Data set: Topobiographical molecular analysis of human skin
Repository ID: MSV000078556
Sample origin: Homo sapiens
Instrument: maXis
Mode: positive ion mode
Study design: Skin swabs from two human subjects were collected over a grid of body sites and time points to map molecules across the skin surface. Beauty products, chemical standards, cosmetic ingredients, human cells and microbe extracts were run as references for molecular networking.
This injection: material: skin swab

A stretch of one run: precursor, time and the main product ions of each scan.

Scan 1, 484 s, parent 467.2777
105.032 3
107.086 6
109.101 4
117.072 3
119.051 3
119.083 3
123.041 3
145.980 4
153.089 3
175.152 5
178.176 3
365.332 3
378.321 3
384.296 3
428.346 3
430.340 3
465.350 6
467.278 100

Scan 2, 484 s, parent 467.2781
110.109 2
111.083 2
133.096 2
145.102 2
149.061 3
151.066 2
163.111 2
177.089 3
214.179 2
217.196 3
225.171 2
246.822 2
265.251 2
273.175 2
429.262 3
450.379 2
465.365 3
467.276 100

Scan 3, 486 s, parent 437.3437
133.099 8
141.086 7
148.037 5
161.128 4
170.102 5
172.123 4
173.129 5
201.126 6
215.149 6
216.153 5
229.123 6
239.149 6
253.220 7
281.190 6
389.280 6
402.329 5
435.325 10
437.340 100

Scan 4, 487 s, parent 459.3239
109.101 6
127.077 5
133.107 5
135.117 5
149.058 12
177.094 6
197.147 6
203.150 5
233.227 5
269.200 7
279.237 9
295.269 6
323.266 7
395.344 5
423.347 12
429.269 6
430.269 6
459.323 100

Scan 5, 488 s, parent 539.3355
105.036 8
112.085 8
119.088 7
141.107 7
149.058 11
163.071 8
164.080 12
191.152 7
249.912 7
263.259 8
271.145 7
298.160 8
298.269 8
311.178 7
429.272 8
489.502 8
523.394 9
539.336 100

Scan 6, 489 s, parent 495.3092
95.080 6
116.082 7
116.119 6
121.106 6
135.043 7
163.111 6
179.178 8
185.132 8
232.167 6
239.147 11
253.160 8
291.044 7
449.381 29
451.372 10
493.302 13
493.352 19
493.483 6
495.305 100

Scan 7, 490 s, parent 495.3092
91.058 5
151.103 4
183.139 5
209.079 4
220.150 5
233.174 5
239.149 11
241.148 5
267.234 9
280.260 8
299.256 5
369.153 5
371.327 5
449.383 14
460.380 5
480.408 5
493.350 15
495.307 100

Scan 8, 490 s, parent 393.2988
95.094 2
131.087 2
137.101 2
137.138 2
143.090 2
149.030 2
160.983 2
237.059 2
254.223 2
256.079 2
263.321 2
273.705 2
320.154 2
338.721 2
369.302 2
391.216 2
391.309 2
393.297 100

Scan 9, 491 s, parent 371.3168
78.069 3
89.058 4
121.101 5
163.132 9
191.179 13
209.187 5
253.216 100
254.220 24
255.235 3
315.263 3

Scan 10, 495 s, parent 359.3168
105.033 33
106.035 4
123.113 3
137.138 4
151.096 3
163.075 100
163.134 4
164.077 11
167.004 4
215.207 3
226.144 4
241.215 37
242.219 9
243.221 5
269.247 3
311.234 3

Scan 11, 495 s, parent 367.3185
95.084 4
119.086 3
152.109 3
156.088 3
166.992 3
243.109 4
267.268 5
312.136 3
365.134 100
367.317 15

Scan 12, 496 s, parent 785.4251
106.033 4
150.100 5
163.149 4
209.137 4
251.133 4
325.180 4
345.166 4
365.134 100
366.140 24
368.142 4
405.291 6
418.274 4
441.328 8
443.275 67
444.277 21
445.286 11
588.546 4
751.564 4

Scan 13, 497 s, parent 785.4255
123.123 11
134.063 8
151.145 9
176.106 8
196.210 8
275.075 9
316.076 9
365.133 100
366.137 30
371.380 9
443.278 71
482.318 8
489.302 8
613.296 9
655.480 8
769.705 9
781.578 10
782.572 13

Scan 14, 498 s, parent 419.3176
105.032 9
106.033 5
109.099 5
149.061 38
150.059 5
163.074 10
164.075 6
223.063 5
241.213 23
242.215 8
255.231 37
256.233 7
377.293 5
412.043 5
416.356 5
417.250 5
417.292 5
419.313 100

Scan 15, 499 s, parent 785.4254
365.135 100
366.139 28
367.140 4
443.277 46
444.280 13
445.288 3

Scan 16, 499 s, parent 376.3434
105.030 6
110.109 7
117.091 8
138.981 8
145.122 10
146.124 6
165.188 6
177.088 15
177.161 5
197.193 10
202.140 7
241.217 100
242.221 25
255.262 6
269.246 15
270.256 7
355.333 6
359.311 11

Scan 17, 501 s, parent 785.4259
159.126 4
222.185 4
257.220 4
329.309 4
365.136 100
366.138 33
367.142 6
382.308 4
419.304 7
443.276 57
443.905 4
444.275 20
445.279 8
474.321 5
500.856 4
686.535 9
691.501 12
692.487 6

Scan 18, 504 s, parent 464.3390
105.033 36
121.101 4
137.133 6
149.060 98
150.064 9
163.074 12
193.084 3
211.099 8
237.218 6
267.233 17
268.239 4
281.247 100
282.251 19
283.255 4

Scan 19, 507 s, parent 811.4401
365.136 100
366.139 17
367.154 4
469.292 71
470.294 26
471.303 5

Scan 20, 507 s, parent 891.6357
109.099 8
281.211 9
305.212 8
381.235 9
407.322 8
438.126 10
443.286 14
445.328 100
446.330 18
447.332 12
450.308 9
469.291 62
470.292 30
471.301 9
822.052 9
887.660 10
888.596 9
888.809 9

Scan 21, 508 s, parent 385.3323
96.089 9
105.071 7
109.099 7
121.100 7
121.117 8
129.054 7
135.117 13
145.121 9
149.126 8
163.128 9
193.200 8
205.085 9
205.197 18
206.194 8
223.208 15
267.232 100
268.234 15
371.311 8

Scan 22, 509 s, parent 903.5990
135.122 3
169.103 4
191.124 4
253.097 4
445.326 3
448.326 5
457.291 99
458.292 22
459.301 10
465.360 6
469.291 100
470.295 38
471.299 11
479.346 4
482.367 4
498.385 3
724.636 3
774.855 4

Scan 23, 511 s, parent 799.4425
365.136 100
366.137 21
367.151 4
399.311 3
457.291 54
458.295 13
459.289 4
481.345 4

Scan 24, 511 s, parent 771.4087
117.070 6
203.107 6
307.209 6
335.235 6
337.035 6
337.104 100
338.104 26
339.117 7
353.271 7
387.226 6
439.363 6
453.347 6
457.199 6
457.293 82
458.298 36
459.300 18
577.942 6
755.589 7

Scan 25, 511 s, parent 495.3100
128.126 2
143.108 2
149.061 3
149.132 2
151.113 1
155.102 2
209.153 3
227.159 2
269.244 2
335.291 1
353.303 2
355.260 3
371.315 1
450.376 1
459.511 1
492.382 2
493.378 2
495.307 100

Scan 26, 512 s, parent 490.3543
105.034 23
105.071 10
109.098 11
149.060 100
150.063 14
151.113 8
163.075 12
164.079 7
177.092 32
191.143 12
209.152 19
211.097 10
263.240 11
293.245 15
307.263 100
308.264 20
309.269 9
335.300 10

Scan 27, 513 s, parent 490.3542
105.034 20
143.106 13
149.060 96
150.060 26
151.111 11
163.074 48
177.086 14
203.109 9
209.154 12
211.095 11
227.166 9
245.224 10
293.246 66
294.253 12
307.263 100
308.265 18
353.307 10
490.360 11

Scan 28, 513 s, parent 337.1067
100.079 4
158.838 4
215.178 5
335.184 8
337.104 100

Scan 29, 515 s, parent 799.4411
95.086 4
109.103 4
123.114 4
221.163 5
277.206 4
340.172 4
365.136 100
365.305 4
366.137 27
367.138 7
375.191 4
395.307 14
396.326 6
423.315 4
457.290 37
458.295 21
459.291 7
487.349 4

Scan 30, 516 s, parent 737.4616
123.125 7
185.130 7
189.167 7
204.149 7
247.213 8
289.198 7
293.205 6
295.238 6
337.104 7
365.136 100
366.138 21
367.142 7
395.312 99
396.317 25
411.349 7
519.345 7
734.389 7
735.505 9

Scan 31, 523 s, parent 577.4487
109.103 8
115.112 9
173.112 7
173.154 14
179.063 7
215.163 7
235.170 7
327.756 13
330.244 7
356.789 8
414.836 7
563.129 7
568.933 36
569.434 19
569.937 9
571.407 11
571.910 11
577.446 100

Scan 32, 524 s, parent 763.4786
109.066 3
195.968 3
243.099 3
279.239 4
295.194 3
297.282 3
365.135 96
365.225 3
366.139 27
367.136 10
380.870 3
421.328 100
422.329 37
423.340 5
592.493 5
761.571 4

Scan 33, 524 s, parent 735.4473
200.129 5
219.210 6
291.203 6
291.708 6
297.285 5
337.104 65
338.110 8
348.904 7
359.219 6
407.197 6
421.327 100
422.333 37
507.423 6
700.523 6
721.454 6
732.620 9
733.519 6
735.451 10

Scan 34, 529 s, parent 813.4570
365.137 100
366.136 26
367.138 5
471.308 48
472.310 14
473.312 7

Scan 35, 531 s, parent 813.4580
284.265 3
337.102 6
365.136 100
366.139 28
471.307 55
472.309 17
473.318 4
497.318 7
583.481 3

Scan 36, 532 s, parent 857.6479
173.153 11
214.149 7
290.224 7
299.239 7
407.334 6
409.285 6
409.329 75
409.419 7
410.331 18
411.331 7
415.229 8
433.327 6
471.307 100
472.311 26
474.344 10
543.294 9
854.693 8
855.594 7

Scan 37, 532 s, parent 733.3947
97.103 9
105.034 9
113.096 6
120.086 7
136.120 6
151.142 6
181.051 6
233.076 11
267.243 6
280.233 8
295.265 10
309.272 6
343.145 6
381.091 6
449.351 7
554.012 6
679.962 6
733.390 100

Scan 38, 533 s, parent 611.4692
105.070 6
135.115 9
189.123 6
231.194 8
233.165 7
243.176 7
264.270 7
272.216 7
281.244 7
285.229 9
309.258 8
341.283 7
423.361 100
424.364 23
447.397 7
601.422 6
609.516 8
609.935 10

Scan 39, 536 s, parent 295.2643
93.070 5
109.102 7
110.105 6
121.102 15
123.116 12
138.134 7
149.093 7
149.131 5
177.166 7
178.101 8
210.808 7
219.210 11
237.215 5
238.231 6
257.140 6
277.229 7
295.262 100

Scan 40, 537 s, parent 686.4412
109.106 3
202.001 3
243.171 4
261.715 3
328.075 4
384.139 4
385.146 4
439.209 4
498.281 5
587.417 3
608.377 3
610.399 3
665.459 11
666.455 4
670.347 3
683.480 3
684.510 4
686.440 100

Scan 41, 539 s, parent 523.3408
105.030 4
133.086 4
133.105 9
160.970 3
163.086 4
173.155 4
205.156 4
208.832 3
244.099 3
281.249 4
322.278 4
323.284 4
366.138 4
479.391 4
485.318 6
509.410 4
521.399 6
523.338 100

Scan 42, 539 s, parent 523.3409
149.062 4
163.076 8
165.167 4
183.066 4
205.119 4
243.144 4
243.199 4
255.218 4
283.269 4
322.287 5
328.267 4
384.249 4
435.344 6
453.297 5
466.833 4
479.386 4
521.436 10
523.339 100

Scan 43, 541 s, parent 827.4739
240.241 5
249.001 5
255.234 9
257.251 6
268.095 5
362.176 5
365.135 100
366.136 24
367.144 5
367.798 5
453.800 6
485.323 70
486.329 33
487.325 5
620.358 5
824.689 6
825.676 6
825.958 8

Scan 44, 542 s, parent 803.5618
112.087 27
141.112 100
142.115 12
177.158 10
283.247 10
337.105 14
338.098 19
439.198 15
485.314 11
486.329 18
495.269 19
496.274 25
551.320 12
733.502 28
734.501 16
800.544 12
801.567 11
803.562 53

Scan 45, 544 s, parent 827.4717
99.043 4
169.095 4
255.230 9
257.232 4
295.061 5
337.101 4
345.241 4
365.135 100
366.137 31
423.324 4
485.325 96
486.324 37
487.333 7
511.356 5
808.648 5
824.682 9
825.675 6
825.967 5

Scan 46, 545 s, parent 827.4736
209.116 5
255.226 8
256.233 5
316.193 5
337.103 12
365.135 100
366.137 35
367.141 13
485.322 86
486.324 33
487.328 5
511.343 10
513.353 6
809.620 6
824.409 5
824.681 7
825.678 11
825.971 9

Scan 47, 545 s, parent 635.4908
115.114 10
117.092 11
173.154 26
231.195 11
233.179 8
241.216 10
283.263 12
295.153 8
485.323 8
551.423 9
626.971 22
627.478 17
627.976 16
632.571 8
632.588 11
633.375 8
633.565 8
635.493 100

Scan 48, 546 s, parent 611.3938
165.085 6
167.104 6
184.219 6
202.134 5
225.144 6
267.194 5
270.258 5
293.212 6
297.138 6
308.273 6
311.255 6
349.268 6
358.229 6
380.339 6
395.365 8
609.506 11
609.658 7
611.391 100

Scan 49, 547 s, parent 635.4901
117.091 11
173.154 19
211.090 6
231.197 10
233.177 6
241.216 8
269.716 6
283.260 7
284.264 6
369.256 5
388.268 6
423.341 7
617.456 7
626.971 21
627.474 16
629.455 8
632.586 7
635.487 100

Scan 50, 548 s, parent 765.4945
365.137 100
366.141 22
366.309 3
367.145 8
423.342 69
424.349 12
643.473 6
763.426 12

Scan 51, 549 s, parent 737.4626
133.086 10
231.190 10
256.233 14
258.893 10
272.157 12
272.262 11
337.104 63
338.113 19
345.688 9
357.322 9
423.344 100
424.351 20
425.348 10
656.527 23
661.498 12
719.517 10
723.507 11
735.406 61

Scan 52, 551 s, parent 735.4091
109.103 9
141.113 15
162.140 9
233.076 14
234.092 9
235.094 9
255.231 19
256.251 9
273.182 12
279.233 9
283.260 14
297.277 21
383.093 9
413.340 10
702.114 10
732.488 9
732.620 13
735.409 100

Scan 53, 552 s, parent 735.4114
105.034 10
109.101 11
136.113 10
141.121 10
255.232 26
283.269 16
284.270 15
295.262 18
309.206 10
338.100 10
368.283 10
381.092 24
436.052 10
554.851 10
572.349 10
732.642 23
733.625 18
735.409 100

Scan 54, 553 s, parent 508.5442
102.092 5
105.032 34
112.079 5
119.849 5
121.104 6
135.117 5
149.059 6
159.114 5
163.076 60
164.078 16
256.264 11
284.291 9
309.279 53
310.280 15
337.115 5
465.379 6
505.473 6
508.545 100

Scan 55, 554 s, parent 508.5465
102.090 4
105.036 15
111.117 3
125.132 3
130.123 4
163.073 5
164.082 4
187.154 5
255.229 3
269.252 3
284.298 10
309.273 6
365.132 3
447.385 4
469.314 4
486.524 4
492.493 4
508.543 100

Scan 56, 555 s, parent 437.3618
101.058 6
107.964 6
141.120 7
150.998 6
151.110 6
278.276 6
298.263 6
299.282 11
320.856 6
391.347 5
394.905 7
420.403 6
434.405 6
435.207 6
435.341 8
437.358 100

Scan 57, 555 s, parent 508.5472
113.060 4
127.146 4
136.080 4
151.147 5
163.068 8
183.165 5
209.105 4
249.180 4
256.261 11
284.295 17
286.331 5
309.300 4
323.296 4
492.476 5
505.388 8
506.438 7
506.864 5
508.544 100

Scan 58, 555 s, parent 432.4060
123.112 7
145.122 10
163.134 8
164.139 7
174.219 8
183.050 6
233.186 7
267.158 7
267.802 6
273.224 8
297.276 100
298.282 18
299.279 7
304.230 7
311.139 8
365.122 11
395.380 8
415.377 17

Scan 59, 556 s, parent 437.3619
126.037 10
128.106 8
163.106 9
198.150 7
204.030 11
207.873 8
219.066 8
221.025 9
227.204 8
243.209 8
253.220 9
279.233 8
283.268 8
357.150 8
391.330 9
435.355 8
435.385 5
437.359 100

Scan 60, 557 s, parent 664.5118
117.091 10
173.151 9
233.179 9
267.227 8
269.247 24
270.251 11
298.736 10
393.204 9
598.467 7
620.259 9
655.991 17
656.491 10
657.001 10
659.484 7
661.441 13
662.493 7
662.586 22
664.511 100

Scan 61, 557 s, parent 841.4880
113.022 6
125.976 5
157.126 5
161.129 5
175.094 6
243.109 6
361.238 5
364.129 5
365.135 100
366.138 56
367.143 6
367.154 10
382.277 7
499.339 65
500.341 27
501.346 8
839.510 5
839.651 8

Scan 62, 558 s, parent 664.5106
115.072 4
115.112 11
141.118 4
173.154 9
233.177 4
241.191 5
269.248 15
269.715 5
298.739 5
655.986 13
656.023 6
656.498 12
657.000 8
661.531 5
662.455 4
662.498 4
662.595 6
664.508 100

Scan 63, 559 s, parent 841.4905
365.135 100
366.138 40
367.145 3
499.338 71
500.342 28
501.346 6

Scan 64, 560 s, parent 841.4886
365.135 100
366.140 20
367.142 7
499.337 51
500.345 21

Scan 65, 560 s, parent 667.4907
115.112 11
117.091 10
173.153 10
227.197 7
231.193 14
233.174 7
298.742 9
299.247 7
369.263 7
655.988 16
656.498 10
656.994 9
658.478 8
659.468 7
664.510 100
665.011 94
665.514 56
667.487 95

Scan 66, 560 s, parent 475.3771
105.032 11
105.071 3
107.906 4
109.104 4
137.094 3
149.058 15
163.075 10
189.101 4
235.076 4
296.802 3
297.276 25
311.292 8
338.334 4
389.962 4
413.312 4
433.175 4
473.339 3
475.376 100

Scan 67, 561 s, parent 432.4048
95.086 6
105.033 12
137.126 5
177.096 6
233.121 10
297.004 5
297.227 6
297.279 100
298.284 20
305.247 6
311.292 8
312.300 9
365.124 5
407.082 7
415.374 9
416.370 8
417.391 8
429.320 6

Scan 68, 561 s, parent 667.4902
115.111 7
116.118 4
117.090 7
173.153 14
233.172 5
298.739 5
655.997 10
656.495 10
656.995 12
657.474 5
658.477 9
663.506 5
663.989 4
664.133 4
664.508 87
665.012 70
665.510 43
667.488 100

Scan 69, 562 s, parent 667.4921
115.111 9
117.092 20
173.152 15
214.156 5
298.740 5
328.266 6
429.269 4
485.344 5
655.995 18
656.500 12
657.005 7
658.475 6
658.973 6
664.446 5
664.508 100
665.011 67
665.514 23
667.488 93

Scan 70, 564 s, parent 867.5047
117.090 7
227.024 6
233.183 8
242.205 6
270.716 7
281.253 6
290.007 6
291.207 7
298.730 8
307.743 7
365.136 72
365.195 6
366.138 10
472.885 7
525.355 100
526.356 24
755.588 6
859.178 8

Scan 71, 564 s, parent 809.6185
115.113 11
117.092 15
133.087 10
173.155 14
175.133 13
185.141 7
281.246 8
282.257 6
283.263 59
284.266 25
365.134 27
366.139 11
388.275 7
469.320 6
801.102 6
806.667 13
807.674 12
809.615 100

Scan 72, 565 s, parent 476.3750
95.088 7
97.103 7
105.033 14
107.041 8
121.095 6
123.043 6
141.090 7
175.018 7
177.091 100
178.093 21
206.117 7
265.251 6
293.202 6
337.310 96
338.312 10
353.282 7
435.379 7
473.296 7

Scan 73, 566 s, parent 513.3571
165.124 7
177.091 8
193.157 9
206.105 8
239.253 7
255.236 10
264.269 9
265.264 9
282.278 11
299.983 7
320.660 10
339.230 8
345.903 8
470.833 9
492.471 7
503.071 8
511.399 8
513.357 100

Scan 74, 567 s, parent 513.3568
105.069 9
129.050 7
161.129 7
177.089 10
191.185 9
205.170 7
210.121 7
211.172 8
226.946 8
264.271 11
277.233 7
311.290 10
425.811 7
479.389 7
493.477 12
494.318 8
511.346 7
513.353 100
